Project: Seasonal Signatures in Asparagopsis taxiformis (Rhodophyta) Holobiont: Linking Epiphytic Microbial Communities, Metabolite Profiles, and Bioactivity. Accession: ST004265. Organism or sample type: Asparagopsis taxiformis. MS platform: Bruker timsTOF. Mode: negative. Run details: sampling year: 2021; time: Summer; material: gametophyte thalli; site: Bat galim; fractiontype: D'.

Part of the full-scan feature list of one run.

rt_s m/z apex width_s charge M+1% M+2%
566 332.2970 1.6e3 17 - - -
568 640.3026 5.8e3 17 1 34 -
568 476.2760 4.6e3 17 1 31 -
568 405.0374 1.7e3 16 - - -
568 495.3150 1.5e3 35 - - -
569 447.2378 2.4e3 53 - - -
569 309.2420 2.3e3 12 - - -
569 305.0036 2.2e3 14 - - -
569 391.0215 2.2e3 23 - - -
569 811.5569 1.8e3 19 - - -
569 456.2718 1.8e3 16 - - -
569 271.2280 1.5e3 43 - - -
569 345.0163 1.2e3 12 - - -
569 236.1057 1.1e3 14 - - -
569 726.6247 1.1e3 12 - - -
571 668.3178 4.4e3 42 1 34 -
571 834.6599 4.2e3 8 - - -
571 491.3741 3.4e3 7 - - -
571 477.3592 2.2e3 11 - - -
571 246.8255 1.2e3 16 - - -
573 587.2146 5.0e3 14 - - -
573 760.8333 4.9e3 7 - - -
573 623.1905 4.7e3 14 1 34 79
573 223.1341 2.5e3 11 - - -
573 585.2154 2.5e3 17 - - -
573 127.0015 1.7e3 21 - - -
575 762.8304 4.7e3 7 - - -
575 798.8085 2.9e3 7 - - -
575 517.3895 2.9e3 7 - - -
575 796.8093 2.7e3 7 - - -
575 621.1914 2.4e3 14 - - -
577 323.2596 4.6e3 20 - - -
577 435.2974 1.8e3 63 - - -
577 539.2500 1.6e3 9 - - -
577 236.9161 1.2e3 16 - - -
579 541.2482 2.3e3 9 - - -
579 835.5567 1.5e3 30 - - -
580 553.3103 1.9e3 43 - - -
580 328.2864 1.5e3 8 - - -
580 563.2482 1.5e3 53 - - -
582 596.8507 4.0e3 6 - - -
582 720.2938 3.4e3 11 - - -
582 543.2641 1.4e3 12 - - -
584 395.3164 3.8e3 6 - - -
585 481.3026 2.0e3 117 - - -
586 625.5594 3.4e3 12 1 48 -
588 221.1545 2.4e3 166 - - -
589 505.3324 4.3e3 13 1 36 -
589 415.3218 3.5e3 5 - - -
589 467.4103 1.8e3 21 - - -
589 411.2581 1.4e3 48 - - -
589 421.2812 1.1e3 16 - - -
591 482.4295 1.7e3 32 - - -
593 527.3952 7.1e3 7 - - -
593 238.7536 5.6e3 9 - - -
593 369.3007 5.6e3 7 - - -
593 240.7519 5.2e3 7 - - -
596 647.2175 6.7e3 29 1 30 95
596 488.2573 2.9e3 7 - - -
596 186.9264 2.7e3 31 - - -
596 661.2338 2.3e3 27 - - -
596 612.2724 2.0e3 7 - - -
598 341.2229 6.3e3 7 - - -
598 581.1675 4.3e3 13 1 27 53
598 683.1350 2.4e3 20 - - -
598 663.2321 2.0e3 20 - - -
598 631.2893 1.9e3 58 - - -
598 429.2128 1.8e3 29 - - -
598 471.2728 1.3e3 31 - - -
600 351.2521 7.2e3 7 - - -
600 757.6559 6.5e3 7 1 76 -
600 666.3024 6.3e3 15 1 36 -
600 601.2149 5.0e3 13 - - -
600 603.2120 4.8e3 26 1 30 -
600 365.2654 4.4e3 35 - - -
600 617.1438 3.6e3 9 - - -
600 339.3269 3.2e3 13 - - -
600 589.4691 2.8e3 7 - - -
600 619.1416 2.5e3 9 - - -
600 579.1682 2.2e3 9 - - -
602 556.3009 6.3e3 15 1 34 -
602 441.2628 5.4e3 71 1 35 -
602 332.2967 4.5e3 16 - - -
602 405.0364 4.2e3 15 - - -
602 476.3386 3.1e3 9 - - -
602 536.2936 2.9e3 15 - - -
602 345.0158 2.5e3 15 - - -
602 361.2542 2.2e3 13 - - -
602 735.4460 1.9e3 13 - - -
602 607.4577 1.9e3 18 - - -
602 560.2787 1.6e3 7 - - -
602 387.0974 1.3e3 20 - - -
603 680.3177 5.3e3 16 1 30 -
603 477.3578 4.6e3 7 1 38 -
603 199.1703 3.4e3 20 - - -
603 463.3427 3.0e3 7 - - -
603 305.0034 2.7e3 18 - - -
603 473.0731 2.3e3 7 - - -
605 874.5597 5.2e3 28 1 70 -
605 888.5752 3.1e3 26 1 64 -
